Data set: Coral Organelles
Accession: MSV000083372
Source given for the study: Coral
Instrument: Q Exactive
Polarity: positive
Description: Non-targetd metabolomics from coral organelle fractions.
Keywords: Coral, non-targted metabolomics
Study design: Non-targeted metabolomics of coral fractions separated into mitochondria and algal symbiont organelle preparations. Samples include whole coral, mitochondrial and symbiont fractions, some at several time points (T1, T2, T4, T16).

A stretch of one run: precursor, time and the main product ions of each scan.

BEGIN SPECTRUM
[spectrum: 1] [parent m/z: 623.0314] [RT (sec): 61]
331.9532 (63),
351.9574 (52),
393.9713 (130),
413.9761 (91),
415.9718 (151),
455.9862 (150),
457.9801 (54),
475.9927 (155),
477.9881 (326),
478.9893 (47),
540.0049 (819),
541.0078 (90),
558.0182 (254),
623.0312 (999)
END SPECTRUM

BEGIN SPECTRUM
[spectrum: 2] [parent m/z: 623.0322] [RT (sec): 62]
289.9438 (74),
331.9521 (139),
351.9604 (89),
393.9687 (213),
413.9768 (157),
415.9714 (113),
455.9871 (200),
457.9821 (77),
475.9917 (232),
477.9879 (395),
540.0047 (999),
541.0089 (122),
558.0169 (316),
623.0315 (945)
END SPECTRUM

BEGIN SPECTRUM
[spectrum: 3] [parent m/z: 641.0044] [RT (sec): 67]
334.9268 (67),
349.9562 (72),
517.9875 (66),
539.9993 (114),
583.0547 (66),
583.9856 (62),
602.0217 (999),
603.0175 (229),
604.0305 (61)
END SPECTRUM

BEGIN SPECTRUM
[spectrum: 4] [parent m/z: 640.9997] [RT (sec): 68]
264.9373 (81),
288.9364 (87),
300.9795 (114),
350.8350 (78),
412.8985 (83),
499.7193 (78),
564.7314 (80),
602.0247 (999),
603.0129 (350),
604.0280 (74),
641.0004 (73)
END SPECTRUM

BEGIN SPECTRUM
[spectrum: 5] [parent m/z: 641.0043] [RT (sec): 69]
261.0523 (81),
453.8945 (87),
455.9761 (105),
515.1155 (100),
539.1012 (93),
541.9975 (110),
582.0253 (121),
602.0226 (999),
603.0258 (360),
622.0103 (81)
END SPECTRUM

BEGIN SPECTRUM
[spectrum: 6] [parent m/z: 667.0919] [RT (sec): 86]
393.9674 (59),
426.3423 (50),
475.9840 (53),
539.9979 (136),
550.3411 (41),
558.0097 (42),
602.0156 (104),
621.9685 (104),
622.0256 (999),
623.0347 (235)
END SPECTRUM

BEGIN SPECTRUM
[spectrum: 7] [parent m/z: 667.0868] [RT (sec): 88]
331.9460 (81),
539.9452 (51),
539.9958 (104),
602.0294 (44),
622.0238 (999),
623.0133 (124)
END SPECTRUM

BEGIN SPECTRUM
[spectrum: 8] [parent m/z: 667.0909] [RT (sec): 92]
393.9857 (44),
477.9869 (56),
539.9992 (85),
558.0312 (62),
602.0356 (66),
621.8690 (48),
621.9467 (97),
622.0268 (999),
622.9941 (109),
623.0395 (171),
628.9885 (46)
END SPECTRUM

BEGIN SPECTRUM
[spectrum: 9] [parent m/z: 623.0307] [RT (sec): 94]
289.9448 (72),
331.9531 (131),
351.9602 (97),
393.9730 (247),
413.9789 (170),
415.9739 (151),
455.9886 (198),
457.9853 (58),
475.9955 (217),
477.9911 (388),
540.0091 (999),
541.0119 (111),
558.0190 (329),
623.0375 (865)
END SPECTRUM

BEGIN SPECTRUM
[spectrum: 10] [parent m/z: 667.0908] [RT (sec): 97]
272.0070 (41),
477.9936 (43),
540.0071 (142),
602.0165 (46),
622.0316 (999),
623.0303 (122)
END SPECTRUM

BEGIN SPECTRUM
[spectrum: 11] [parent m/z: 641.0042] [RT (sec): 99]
298.0010 (58),
393.9737 (53),
540.0012 (94),
562.0084 (55),
582.0086 (44),
601.8352 (50),
601.9034 (59),
601.9443 (71),
602.0233 (999),
603.0231 (203),
619.9723 (42),
622.0316 (58),
639.3584 (44),
641.0052 (127)
END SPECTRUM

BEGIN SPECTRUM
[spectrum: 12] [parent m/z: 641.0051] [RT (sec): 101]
189.9683 (62),
332.9517 (57),
501.9865 (44),
518.0266 (50),
520.0090 (65),
540.0046 (49),
541.9974 (69),
582.0186 (141),
602.0271 (999),
603.0196 (189)
END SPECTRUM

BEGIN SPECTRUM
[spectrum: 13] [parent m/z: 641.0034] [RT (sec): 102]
518.0114 (57),
539.9984 (84),
541.9861 (41),
562.0112 (47),
582.0029 (73),
602.0229 (999),
603.0349 (88),
617.9641 (61),
637.9778 (48)
END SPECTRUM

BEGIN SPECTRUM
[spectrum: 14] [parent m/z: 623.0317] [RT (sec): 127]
289.9425 (82),
331.9513 (141),
351.9595 (82),
393.9694 (252),
413.9770 (148),
415.9719 (148),
455.9862 (203),
457.9825 (83),
475.9922 (232),
477.9887 (378),
540.0060 (999),
541.0089 (113),
558.0173 (351),
623.0322 (904)
END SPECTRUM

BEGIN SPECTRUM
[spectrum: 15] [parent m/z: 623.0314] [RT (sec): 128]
289.9413 (65),
331.9518 (114),
351.9561 (60),
393.9691 (216),
413.9754 (140),
415.9711 (148),
455.9852 (184),
457.9803 (60),
475.9926 (230),
477.9881 (402),
540.0048 (999),
541.0085 (121),
558.0182 (308),
623.0314 (978)
END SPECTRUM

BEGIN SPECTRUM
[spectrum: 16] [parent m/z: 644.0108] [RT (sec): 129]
125.9925 (110),
371.9490 (80),
455.9821 (148),
457.9940 (82),
517.9998 (167),
519.9999 (140),
540.0116 (101),
582.0199 (150),
601.9765 (147),
602.0266 (999),
603.0284 (126),
639.9758 (110),
640.9938 (99),
644.0116 (582)
END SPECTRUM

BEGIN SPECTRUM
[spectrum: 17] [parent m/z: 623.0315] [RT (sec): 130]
289.9416 (58),
331.9526 (103),
351.9588 (73),
393.9694 (211),
413.9750 (150),
415.9713 (125),
455.9868 (205),
457.9818 (54),
475.9923 (230),
477.9878 (347),
540.0049 (912),
541.0081 (109),
558.0164 (290),
623.0322 (999)
END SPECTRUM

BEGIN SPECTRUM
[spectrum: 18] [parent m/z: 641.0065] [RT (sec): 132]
346.0807 (46),
395.0232 (49),
426.9822 (45),
477.9886 (46),
517.9758 (49),
540.0030 (139),
582.0036 (74),
601.9536 (45),
602.0221 (999),
603.0215 (211),
603.9994 (48),
622.0276 (74),
623.9768 (53),
641.0020 (150)
END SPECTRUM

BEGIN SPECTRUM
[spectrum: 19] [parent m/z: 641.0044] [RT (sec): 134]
518.0080 (50),
539.9771 (48),
562.0349 (52),
582.0333 (50),
583.0154 (47),
602.0203 (999),
603.0326 (147)
END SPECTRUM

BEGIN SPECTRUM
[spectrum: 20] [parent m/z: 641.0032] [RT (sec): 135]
319.0070 (41),
413.9674 (53),
455.9905 (52),
518.0092 (51),
538.0041 (54),
540.0137 (79),
582.0150 (53),
602.0269 (999),
603.0432 (99),
637.9752 (77),
641.0082 (174)
END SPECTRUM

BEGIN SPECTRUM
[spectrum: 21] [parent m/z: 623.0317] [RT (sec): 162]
289.9417 (80),
331.9533 (138),
351.9580 (105),
393.9697 (235),
413.9757 (149),
415.9713 (163),
455.9864 (237),
457.9832 (80),
475.9931 (246),
477.9897 (390),
540.0059 (999),
541.0065 (101),
558.0163 (337),
623.0322 (852)
END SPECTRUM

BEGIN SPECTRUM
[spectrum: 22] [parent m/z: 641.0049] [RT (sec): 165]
265.1484 (52),
307.9894 (55),
322.0497 (52),
326.0894 (53),
518.0056 (71),
540.0202 (53),
553.3005 (61),
582.0190 (143),
601.1498 (59),
602.0275 (999),
603.0278 (175),
638.3510 (384),
639.3561 (248),
641.0076 (97)
END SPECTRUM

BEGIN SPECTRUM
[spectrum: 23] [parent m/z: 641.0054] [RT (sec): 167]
243.1004 (43),
333.7518 (51),
472.0175 (52),
520.0007 (52),
581.8583 (45),
582.0406 (66),
583.0283 (74),
601.9165 (77),
602.0237 (999),
603.0240 (215),
622.0235 (75),
638.3579 (310),
639.3632 (166),
641.0098 (192)
END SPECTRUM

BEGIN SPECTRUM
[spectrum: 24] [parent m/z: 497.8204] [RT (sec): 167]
112.0809 (103),
128.0714 (172),
129.0707 (131),
156.1029 (999),
157.1022 (73),
160.1111 (91),
176.1108 (80),
195.1122 (165),
237.1622 (157),
267.1639 (150),
379.2312 (81),
488.8126 (102),
489.2935 (145),
494.7801 (108)
END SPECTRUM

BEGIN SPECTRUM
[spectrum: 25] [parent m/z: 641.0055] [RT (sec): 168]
280.9067 (80),
345.1429 (61),
455.9819 (57),
518.0098 (54),
540.0230 (64),
540.9996 (68),
553.3071 (54),
582.0209 (50),
602.0236 (999),
603.0297 (133),
622.0322 (60),
637.9570 (77),
638.3492 (204),
639.3513 (96)
END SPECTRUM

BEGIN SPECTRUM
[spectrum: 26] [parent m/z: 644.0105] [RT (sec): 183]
124.0736 (178),
128.0714 (379),
138.0942 (207),
154.0842 (259),
156.1030 (411),
157.0992 (191),
190.1231 (206),
195.1082 (354),
268.1700 (307),
281.1790 (443),
602.0286 (999),
633.3944 (256),
633.9056 (183),
644.0062 (314)
END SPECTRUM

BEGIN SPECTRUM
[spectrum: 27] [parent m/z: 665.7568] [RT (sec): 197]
98.0624 (130),
128.0703 (191),
154.0841 (129),
156.1019 (999),
190.1205 (146),
195.1108 (368),
267.1654 (160),
268.1722 (133),
393.2436 (142),
489.3094 (228),
622.0219 (182),
658.0563 (153),
659.4116 (139),
660.0786 (175)
END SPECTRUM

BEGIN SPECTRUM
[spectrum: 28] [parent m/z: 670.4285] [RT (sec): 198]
128.0722 (186),
136.0780 (121),
156.1002 (999),
164.1124 (137),
195.1126 (352),
267.1714 (282),
281.1834 (155),
325.7061 (168),
602.0269 (239),
663.4255 (120),
667.4324 (216),
667.9204 (134),
668.4291 (159),
668.8858 (171)
END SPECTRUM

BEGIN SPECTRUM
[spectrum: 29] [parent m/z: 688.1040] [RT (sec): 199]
98.0613 (199),
128.0727 (220),
138.0910 (199),
156.1008 (999),
164.1055 (240),
180.0986 (209),
195.1100 (932),
364.2218 (190),
602.0178 (295),
648.9928 (219),
676.4272 (430),
682.0851 (193),
682.4332 (541),
682.7547 (240)
END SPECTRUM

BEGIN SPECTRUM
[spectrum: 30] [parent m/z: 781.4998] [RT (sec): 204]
156.1014 (999),
195.1132 (248),
355.2188 (131),
520.3175 (132),
770.1559 (153),
774.4383 (165),
774.8264 (158),
775.1279 (132),
776.4893 (200),
777.4855 (164),
778.4871 (183),
779.4550 (301),
779.8123 (204),
779.9769 (139)
END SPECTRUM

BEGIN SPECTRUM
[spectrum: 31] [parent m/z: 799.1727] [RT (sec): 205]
156.1006 (705),
195.1106 (530),
270.1714 (247),
790.4816 (298),
792.8437 (281),
793.1395 (327),
793.1900 (251),
793.5096 (563),
795.8319 (443),
796.4975 (665),
796.8164 (233),
796.8513 (256),
797.5088 (423),
799.1644 (999)
END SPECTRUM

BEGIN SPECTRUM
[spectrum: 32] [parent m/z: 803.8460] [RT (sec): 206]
128.0695 (148),
156.0979 (289),
195.1086 (298),
794.8242 (156),
797.4929 (159),
797.8381 (320),
798.1522 (156),
798.5020 (315),
799.1799 (239),
800.4990 (342),
800.9876 (216),
801.4892 (239),
802.1777 (235),
803.8403 (999)
END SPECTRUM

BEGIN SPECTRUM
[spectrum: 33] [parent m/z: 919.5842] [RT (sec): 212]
906.5833 (440),
910.9545 (345),
911.2460 (395),
911.5681 (376),
913.5409 (323),
913.8976 (644),
914.8932 (357),
915.8979 (438),
916.5729 (419),
916.8303 (400),
917.2386 (628),
917.5610 (402),
917.8995 (526),
919.5803 (999)
END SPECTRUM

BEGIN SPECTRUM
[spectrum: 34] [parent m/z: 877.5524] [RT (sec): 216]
869.3152 (576),
871.5554 (485),
872.3063 (504),
872.5632 (795),
873.2048 (643),
873.3010 (469),
873.5626 (999),
874.0474 (617),
874.3298 (622),
874.5571 (806),
875.0685 (666),
875.3220 (442),
875.5683 (673),
875.7980 (700)
END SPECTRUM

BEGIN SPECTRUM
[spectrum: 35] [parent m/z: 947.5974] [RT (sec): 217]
942.8526 (310),
943.3408 (338),
943.5935 (249),
943.8553 (421),
944.1070 (441),
944.3514 (244),
944.5883 (559),
944.8415 (320),
945.1129 (320),
945.6025 (576),
945.8409 (321),
945.9191 (391),
945.9822 (254),
947.6032 (999)
END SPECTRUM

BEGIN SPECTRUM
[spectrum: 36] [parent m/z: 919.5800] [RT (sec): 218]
156.1002 (227),
911.3207 (272),
913.9103 (255),
915.0810 (297),
915.3284 (318),
915.5743 (347),
915.8319 (322),
915.9158 (267),
916.0730 (300),
916.3284 (439),
916.5833 (335),
917.5712 (449),
918.0736 (293),
919.5775 (999)
END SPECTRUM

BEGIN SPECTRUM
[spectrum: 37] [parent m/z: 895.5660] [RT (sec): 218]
887.5546 (696),
891.0631 (380),
891.8251 (560),
892.0702 (759),
892.2390 (334),
892.3280 (394),
892.5562 (620),
892.8284 (348),
892.9139 (325),
893.0789 (495),
893.5560 (427),
893.7930 (373),
893.8371 (411),
895.5760 (999)
END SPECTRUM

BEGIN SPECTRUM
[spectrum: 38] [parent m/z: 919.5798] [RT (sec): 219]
911.0685 (405),
913.8386 (373),
913.9189 (400),
914.8358 (392),
915.3196 (405),
915.5768 (569),
915.8312 (618),
916.0847 (763),
916.3126 (450),
916.3667 (446),
916.8681 (420),
917.5727 (566),
917.8224 (578),
919.5809 (999)
END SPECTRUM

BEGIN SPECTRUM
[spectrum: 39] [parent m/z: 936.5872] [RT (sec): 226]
928.5997 (357),
928.8102 (346),
931.5873 (411),
932.1011 (392),
932.3609 (625),
932.5998 (517),
932.7853 (360),
932.8409 (744),
933.0876 (421),
933.3455 (477),
933.5994 (956),
933.8283 (574),
934.3500 (364),
936.5946 (999)
END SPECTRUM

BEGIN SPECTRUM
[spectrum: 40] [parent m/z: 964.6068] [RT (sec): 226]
954.8365 (292),
957.6204 (279),
960.6023 (482),
960.8507 (699),
961.0980 (604),
961.3725 (378),
961.6151 (574),
961.9917 (303),
962.1136 (318),
962.3431 (377),
962.6105 (335),
962.8115 (464),
962.8533 (328),
964.6100 (999)
END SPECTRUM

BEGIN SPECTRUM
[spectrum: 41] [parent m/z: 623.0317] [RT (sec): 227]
289.9442 (62),
331.9531 (154),
351.9594 (109),
393.9691 (266),
413.9784 (146),
415.9718 (154),
455.9871 (212),
457.9828 (71),
475.9920 (223),
477.9884 (358),
540.0048 (999),
541.0104 (108),
558.0160 (353),
623.0336 (808)
END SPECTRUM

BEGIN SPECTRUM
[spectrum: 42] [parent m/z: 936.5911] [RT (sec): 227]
929.6038 (276),
932.0698 (260),
932.5804 (771),
932.8291 (575),
933.0079 (254),
933.1068 (438),
933.1799 (256),
933.3952 (352),
933.6034 (556),
933.8287 (455),
934.3283 (376),
934.5851 (264),
935.0861 (289),
936.5929 (999)
END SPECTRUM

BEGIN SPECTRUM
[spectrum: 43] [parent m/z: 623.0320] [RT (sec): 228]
289.9418 (77),
331.9538 (137),
351.9591 (96),
393.9693 (277),
413.9757 (181),
415.9725 (163),
455.9868 (219),
457.9814 (76),
475.9926 (241),
477.9887 (415),
540.0062 (999),
541.0096 (133),
558.0162 (348),
623.0320 (846)
END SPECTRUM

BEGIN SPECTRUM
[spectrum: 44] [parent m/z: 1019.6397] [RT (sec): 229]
1011.9054 (331),
1013.6415 (365),
1014.4186 (263),
1015.6528 (401),
1015.8611 (623),
1016.1375 (483),
1016.3995 (442),
1016.6478 (999),
1016.8845 (722),
1017.2255 (329),
1017.3910 (351),
1017.6527 (623),
1017.8708 (356),
1018.1222 (283)
END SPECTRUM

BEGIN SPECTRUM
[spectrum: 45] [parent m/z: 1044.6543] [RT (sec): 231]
1036.6678 (334),
1038.4552 (492),
1039.6775 (338),
1040.1510 (330),
1040.6615 (566),
1041.3256 (364),
1041.4105 (360),
1041.6611 (659),
1041.8947 (314),
1042.1426 (313),
1042.2635 (328),
1042.4415 (316),
1042.6643 (677),
1044.6589 (999)
END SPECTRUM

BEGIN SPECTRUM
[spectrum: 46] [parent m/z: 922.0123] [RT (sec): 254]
112.0760 (93),
124.0731 (81),
164.1058 (71),
190.1195 (103),
195.1124 (110),
228.1391 (51),
233.1286 (43),
242.1544 (73),
255.1666 (42),
689.6328 (52),
755.8831 (48),
914.5718 (46),
919.7063 (43),
922.0220 (999)
END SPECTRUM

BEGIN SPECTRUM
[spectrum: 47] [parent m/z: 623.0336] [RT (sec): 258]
289.9417 (70),
331.9513 (109),
351.9591 (91),
393.9676 (242),
413.9739 (172),
415.9685 (138),
455.9850 (222),
457.9814 (85),
475.9909 (242),
477.9886 (430),
540.0054 (999),
541.0072 (127),
558.0147 (346),
623.0294 (839)
END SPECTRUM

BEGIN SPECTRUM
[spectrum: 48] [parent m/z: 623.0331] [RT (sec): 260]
289.9431 (99),
331.9528 (157),
351.9612 (95),
393.9703 (257),
413.9768 (176),
415.9714 (147),
455.9888 (223),
457.9836 (65),
475.9919 (258),
477.9903 (435),
540.0051 (999),
541.0085 (118),
558.0162 (310),
623.0332 (866)
END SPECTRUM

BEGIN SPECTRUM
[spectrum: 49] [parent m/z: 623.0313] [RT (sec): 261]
289.9434 (91),
331.9526 (119),
351.9590 (80),
393.9697 (230),
413.9751 (151),
415.9723 (164),
455.9863 (206),
457.9816 (69),
475.9938 (214),
477.9886 (378),
540.0057 (999),
541.0052 (120),
558.0165 (366),
623.0314 (903)
END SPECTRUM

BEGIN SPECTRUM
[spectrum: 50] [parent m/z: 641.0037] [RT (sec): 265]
307.9295 (160),
419.8107 (117),
488.9975 (117),
518.0057 (188),
519.0247 (134),
578.9940 (130),
594.8955 (119),
602.0187 (999),
603.0273 (123),
623.0215 (127)
END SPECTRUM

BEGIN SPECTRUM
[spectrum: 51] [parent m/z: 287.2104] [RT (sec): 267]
97.1008 (58),
109.1026 (75),
124.0854 (73),
129.0406 (50),
138.1266 (61),
173.1390 (57),
175.1110 (48),
187.0967 (94),
203.1438 (297),
204.1478 (101),
211.9721 (56),
215.0275 (49),
219.1738 (999),
220.1765 (303)
END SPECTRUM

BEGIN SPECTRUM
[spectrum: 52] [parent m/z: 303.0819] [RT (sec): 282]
121.0280 (56),
149.0232 (999),
150.0240 (137),
151.0251 (43),
168.9939 (44),
204.1669 (51),
303.0813 (143)
END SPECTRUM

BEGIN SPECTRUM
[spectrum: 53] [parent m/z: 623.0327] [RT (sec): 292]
289.9402 (81),
331.9534 (82),
351.9597 (92),
393.9694 (252),
413.9748 (140),
415.9708 (140),
455.9872 (212),
457.9837 (80),
475.9930 (260),
477.9884 (443),
540.0067 (983),
541.0089 (102),
558.0176 (299),
623.0317 (999)
END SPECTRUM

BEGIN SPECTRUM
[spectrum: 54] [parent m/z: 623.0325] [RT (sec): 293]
289.9430 (74),
331.9515 (95),
351.9579 (70),
393.9686 (187),
413.9757 (139),
415.9725 (127),
455.9848 (189),
457.9804 (60),
475.9927 (203),
477.9879 (371),
540.0056 (999),
541.0095 (133),
558.0159 (332),
623.0317 (964)
END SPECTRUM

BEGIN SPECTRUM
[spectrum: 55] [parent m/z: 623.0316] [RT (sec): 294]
331.9524 (127),
351.9614 (90),
353.9557 (63),
393.9703 (203),
413.9765 (143),
415.9712 (173),
455.9864 (189),
457.9832 (58),
475.9923 (237),
477.9899 (375),
540.0059 (999),
541.0095 (109),
558.0157 (293),
623.0325 (918)
END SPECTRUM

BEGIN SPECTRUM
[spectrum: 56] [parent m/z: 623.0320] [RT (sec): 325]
289.9426 (79),
331.9528 (117),
351.9601 (94),
393.9691 (234),
413.9745 (156),
415.9720 (127),
455.9870 (173),
457.9797 (93),
475.9941 (216),
477.9887 (439),
540.0052 (977),
541.0099 (114),
558.0158 (338),
623.0323 (999)
END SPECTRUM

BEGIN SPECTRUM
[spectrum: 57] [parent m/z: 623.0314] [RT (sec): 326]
269.9365 (72),
289.9437 (88),
331.9524 (110),
351.9615 (96),
393.9713 (242),
413.9788 (147),
415.9734 (119),
455.9883 (180),
475.9966 (230),
477.9931 (364),
540.0104 (999),
541.0107 (132),
558.0214 (331),
623.0399 (851)
END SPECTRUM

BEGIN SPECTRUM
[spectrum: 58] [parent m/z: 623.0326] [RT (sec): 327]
289.9418 (63),
331.9521 (135),
351.9600 (109),
393.9697 (216),
413.9780 (152),
415.9728 (133),
455.9852 (179),
457.9819 (70),
475.9937 (238),
477.9888 (394),
540.0059 (999),
541.0100 (113),
558.0152 (330),
623.0319 (808)
END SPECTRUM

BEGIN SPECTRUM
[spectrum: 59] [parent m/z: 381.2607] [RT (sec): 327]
113.9611 (64),
134.0110 (54),
171.0615 (530),
173.0746 (85),
196.9449 (68),
247.9369 (53),
253.0177 (57),
256.9826 (60),
331.0611 (56),
339.1913 (55),
341.1483 (64),
351.9673 (59),
381.2598 (999)
END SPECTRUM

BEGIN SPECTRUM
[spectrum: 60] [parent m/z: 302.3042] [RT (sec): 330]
102.0976 (49),
106.0854 (37),
131.0027 (33),
188.9894 (32),
196.1181 (35),
218.0099 (30),
258.2804 (31),
261.1470 (51),
283.2724 (34),
284.2960 (233),
285.2973 (59),
302.3021 (999)
END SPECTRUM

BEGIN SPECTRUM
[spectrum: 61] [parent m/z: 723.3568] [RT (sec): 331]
103.0312 (41),
107.0503 (39),
129.1020 (40),
146.1062 (38),
314.9850 (35),
353.1459 (36),
536.8392 (42),
561.2991 (182),
562.3007 (42),
562.3339 (44),
585.0941 (36),
622.0101 (44),
707.3663 (35),
723.3576 (999)
END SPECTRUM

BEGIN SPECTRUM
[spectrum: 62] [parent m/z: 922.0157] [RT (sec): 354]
195.1019 (48),
235.0776 (46),
248.7941 (43),
265.9346 (57),
378.9644 (44),
789.9890 (73),
922.0111 (999)
END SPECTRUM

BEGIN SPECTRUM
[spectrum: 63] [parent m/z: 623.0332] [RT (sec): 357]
331.9506 (118),
351.9590 (82),
393.9691 (228),
413.9750 (148),
415.9720 (139),
455.9859 (246),
457.9843 (78),
475.9916 (212),
477.9886 (381),
478.9882 (68),
540.0047 (999),
541.0085 (128),
558.0170 (307),
623.0311 (820)
END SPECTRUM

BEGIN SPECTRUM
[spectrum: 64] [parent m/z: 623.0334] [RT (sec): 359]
289.9443 (71),
331.9532 (117),
351.9600 (92),
393.9724 (238),
413.9768 (166),
415.9738 (148),
455.9873 (223),
457.9855 (69),
475.9943 (233),
477.9910 (380),
540.0076 (999),
541.0109 (121),
558.0182 (296),
623.0338 (868)
END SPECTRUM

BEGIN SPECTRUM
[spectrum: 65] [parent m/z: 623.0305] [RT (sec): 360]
289.9421 (74),
331.9533 (111),
351.9603 (89),
393.9712 (208),
413.9783 (88),
415.9741 (131),
455.9880 (212),
457.9810 (65),
475.9940 (227),
477.9904 (372),
540.0079 (999),
541.0090 (138),
558.0176 (315),
623.0342 (934)
END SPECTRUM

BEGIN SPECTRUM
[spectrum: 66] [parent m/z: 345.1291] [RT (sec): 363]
105.0683 (60),
118.9210 (49),
129.0680 (52),
142.9530 (63),
148.9884 (53),
149.0261 (999),
149.0965 (52),
150.0220 (102),
151.0058 (59),
153.0266 (59),
170.9986 (55),
245.0883 (131),
279.1500 (135),
303.0906 (267)
END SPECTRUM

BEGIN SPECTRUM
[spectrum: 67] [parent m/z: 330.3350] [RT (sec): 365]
107.0912 (55),
192.9030 (55),
247.1159 (58),
259.0898 (58),
312.3224 (243),
313.3353 (59),
330.3341 (999)
END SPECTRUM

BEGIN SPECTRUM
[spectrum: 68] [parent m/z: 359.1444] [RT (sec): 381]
105.0336 (21),
121.0256 (30),
149.0254 (122),
184.0623 (22),
186.9038 (27),
200.9885 (19),
234.8668 (18),
237.9148 (20),
245.0802 (24),
255.1288 (20),
277.9442 (22),
303.0823 (233),
304.0651 (23),
359.1435 (999)
END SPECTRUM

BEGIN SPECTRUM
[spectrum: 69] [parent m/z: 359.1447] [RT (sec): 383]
105.0361 (16),
121.0320 (20),
149.0223 (292),
150.0279 (22),
179.0623 (16),
241.0016 (16),
245.0825 (18),
257.1318 (15),
275.1560 (27),
301.1416 (55),
303.0839 (172),
304.0833 (20),
315.0684 (17),
359.1444 (999)
END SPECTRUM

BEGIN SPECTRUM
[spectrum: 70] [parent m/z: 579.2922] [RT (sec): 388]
131.0867 (70),
159.1138 (100),
177.0921 (53),
184.0739 (277),
185.0823 (62),
209.1194 (66),
232.1195 (55),
261.1572 (64),
272.1569 (62),
297.0551 (57),
298.2409 (59),
301.1401 (999),
302.1438 (263),
305.0718 (59)
END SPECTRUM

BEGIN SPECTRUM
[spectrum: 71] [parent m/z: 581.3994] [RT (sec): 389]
157.1000 (136),
159.0799 (61),
173.0987 (76),
183.1219 (77),
184.0732 (999),
199.1518 (65),
203.1423 (93),
209.1298 (57),
221.1536 (76),
244.1255 (76),
263.1837 (76),
265.1911 (62),
301.1414 (175),
581.3909 (77)
END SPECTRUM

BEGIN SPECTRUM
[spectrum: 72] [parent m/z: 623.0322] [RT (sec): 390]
289.9426 (83),
331.9540 (174),
351.9598 (105),
393.9695 (300),
413.9778 (157),
415.9719 (168),
455.9857 (249),
457.9847 (90),
475.9921 (314),
477.9886 (498),
540.0061 (999),
541.0089 (161),
558.0167 (385),
623.0330 (969)
END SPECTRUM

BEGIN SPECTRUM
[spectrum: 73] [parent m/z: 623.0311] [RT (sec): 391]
289.9398 (110),
331.9527 (158),
351.9561 (91),
393.9689 (266),
413.9692 (168),
415.9700 (170),
455.9825 (204),
457.9829 (77),
475.9874 (286),
477.9839 (365),
539.9999 (999),
541.0048 (94),
558.0123 (341),
623.0255 (807)
END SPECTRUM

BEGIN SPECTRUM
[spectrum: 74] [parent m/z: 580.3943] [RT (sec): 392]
132.0917 (51),
151.0735 (49),
166.0613 (54),
184.0735 (999),
185.0760 (160),
193.0758 (48),
205.1135 (51),
217.1485 (57),
221.1555 (69),
249.0709 (51),
251.1755 (52),
301.1429 (126),
313.9018 (57),
385.3056 (53)
END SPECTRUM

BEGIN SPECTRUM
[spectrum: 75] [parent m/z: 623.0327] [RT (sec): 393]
289.9447 (76),
331.9545 (147),
351.9600 (89),
393.9703 (233),
413.9769 (166),
415.9702 (149),
455.9881 (197),
457.9813 (85),
475.9915 (269),
477.9890 (459),
540.0058 (999),
541.0083 (145),
558.0159 (359),
623.0327 (915)
END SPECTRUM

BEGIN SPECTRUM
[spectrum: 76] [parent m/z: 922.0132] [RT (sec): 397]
115.9626 (52),
128.0593 (44),
133.9725 (44),
159.1104 (44),
209.0452 (47),
245.0634 (51),
301.1411 (224),
302.1462 (47),
305.2169 (57),
399.2517 (55),
400.2429 (44),
573.1627 (44),
677.9657 (63),
922.0079 (999)
END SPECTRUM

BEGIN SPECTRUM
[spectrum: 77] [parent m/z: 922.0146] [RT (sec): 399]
120.0866 (53),
189.0207 (48),
301.1381 (152),
303.2230 (46),
386.7483 (46),
542.2991 (46),
653.3801 (53),
750.0590 (46),
822.9016 (48),
881.0315 (53),
922.0128 (999)
END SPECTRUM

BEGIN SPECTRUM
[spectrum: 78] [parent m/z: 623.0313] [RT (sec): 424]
289.9415 (73),
331.9535 (107),
351.9585 (90),
393.9690 (205),
413.9763 (161),
415.9695 (146),
455.9867 (240),
457.9808 (72),
475.9923 (246),
477.9886 (408),
540.0059 (999),
541.0080 (117),
558.0157 (337),
623.0316 (842)
END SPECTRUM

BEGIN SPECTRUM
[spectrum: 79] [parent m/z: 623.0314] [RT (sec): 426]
289.9441 (72),
331.9527 (115),
351.9582 (105),
393.9699 (228),
413.9776 (203),
415.9716 (138),
455.9855 (253),
457.9809 (81),
475.9921 (292),
477.9889 (481),
540.0046 (999),
541.0086 (120),
558.0157 (331),
623.0314 (881)
END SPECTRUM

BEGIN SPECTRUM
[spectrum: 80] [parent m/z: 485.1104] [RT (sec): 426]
132.0804 (22),
135.9654 (25),
223.0579 (35),
223.0894 (18),
224.0655 (26),
225.0252 (19),
225.0623 (65),
227.0235 (22),
227.0545 (38),
299.0573 (22),
339.1000 (19),
346.0161 (27),
374.3241 (23),
485.1106 (999)
END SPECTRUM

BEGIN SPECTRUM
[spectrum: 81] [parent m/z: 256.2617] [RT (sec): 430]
97.0662 (13),
102.0927 (119),
114.0895 (13),
116.1053 (39),
130.1262 (19),
144.1373 (12),
158.1521 (12),
162.1405 (12),
172.1710 (17),
181.0893 (12),
200.2013 (18),
214.2131 (15),
228.2371 (12),
256.2620 (999)
END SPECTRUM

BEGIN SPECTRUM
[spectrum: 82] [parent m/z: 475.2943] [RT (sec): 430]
147.1158 (42),
250.9867 (44),
251.0472 (999),
252.0492 (300),
307.1086 (697),
308.1131 (146),
309.1124 (60),
363.1737 (653),
364.1665 (158),
431.2275 (42)
END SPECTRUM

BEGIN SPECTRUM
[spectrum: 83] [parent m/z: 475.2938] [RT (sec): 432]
179.0996 (63),
193.0827 (63),
194.9764 (100),
196.1338 (50),
221.0254 (59),
247.0121 (81),
251.0483 (999),
252.0466 (140),
253.0451 (67),
307.0721 (64),
307.1073 (881),
308.1082 (100),
360.1574 (51),
363.1713 (274)
END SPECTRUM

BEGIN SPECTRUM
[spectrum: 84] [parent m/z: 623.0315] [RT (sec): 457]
290.9272 (71),
331.9503 (125),
351.9576 (95),
393.9693 (223),
413.9770 (162),
415.9690 (176),
455.9874 (203),
457.9816 (70),
475.9938 (228),
477.9872 (439),
540.0059 (999),
541.0056 (104),
558.0159 (360),
623.0329 (871)
END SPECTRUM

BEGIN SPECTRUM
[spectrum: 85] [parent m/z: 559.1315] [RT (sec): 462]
167.0559 (28),
223.0684 (73),
224.0612 (45),
225.0429 (97),
227.0434 (54),
228.0452 (27),
287.0035 (68),
299.0600 (51),
301.0604 (106),
301.2059 (32),
356.0715 (31),
357.0689 (86),
358.0637 (35),
559.1326 (999)
END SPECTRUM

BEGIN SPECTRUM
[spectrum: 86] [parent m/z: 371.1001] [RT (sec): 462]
167.0545 (152),
266.9990 (297),
267.9991 (80),
268.9783 (128),
269.9754 (98),
281.0476 (130),
283.0280 (109),
285.0076 (999),
286.0131 (205),
287.0064 (170),
299.0602 (412),
300.0652 (92),
303.0182 (195),
355.0715 (84)
END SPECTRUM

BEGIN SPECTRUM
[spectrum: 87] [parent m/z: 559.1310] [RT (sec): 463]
223.0628 (63),
224.0668 (52),
225.0410 (90),
225.0634 (42),
226.0452 (40),
227.0388 (33),
228.0370 (22),
287.0132 (50),
299.0577 (42),
301.0568 (65),
302.0657 (46),
356.0645 (25),
357.0732 (70),
559.1302 (999)
END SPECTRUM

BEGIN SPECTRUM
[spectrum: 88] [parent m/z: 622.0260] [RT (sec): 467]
289.9437 (14),
331.9564 (28),
351.9624 (18),
393.9724 (45),
413.9803 (30),
415.9769 (25),
455.9893 (36),
457.9850 (14),
475.9982 (47),
477.9933 (63),
540.0099 (169),
541.0158 (16),
558.0205 (51),
622.0333 (999)
END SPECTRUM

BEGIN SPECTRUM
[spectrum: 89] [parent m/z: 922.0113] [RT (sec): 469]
158.0989 (58),
184.0713 (63),
467.0179 (49),
518.6609 (47),
677.9684 (51),
713.4115 (50),
725.4492 (48),
920.1641 (51),
922.0094 (999)
END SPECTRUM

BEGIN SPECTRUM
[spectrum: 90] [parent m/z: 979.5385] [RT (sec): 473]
331.2236 (12),
332.2290 (10),
359.2566 (13),
360.2590 (12),
405.1340 (20),
515.2614 (11),
677.3109 (112),
678.3195 (41),
679.3085 (10),
705.3374 (89),
706.3470 (40),
817.4910 (19),
818.4823 (15),
979.5382 (999)
END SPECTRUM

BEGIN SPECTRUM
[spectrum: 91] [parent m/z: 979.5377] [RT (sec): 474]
331.2201 (10),
347.0927 (16),
405.1349 (23),
515.2601 (16),
543.2883 (13),
677.3163 (143),
678.3160 (39),
679.3277 (17),
705.3446 (126),
706.3511 (37),
707.3550 (11),
817.4835 (24),
818.4783 (16),
979.5388 (999)
END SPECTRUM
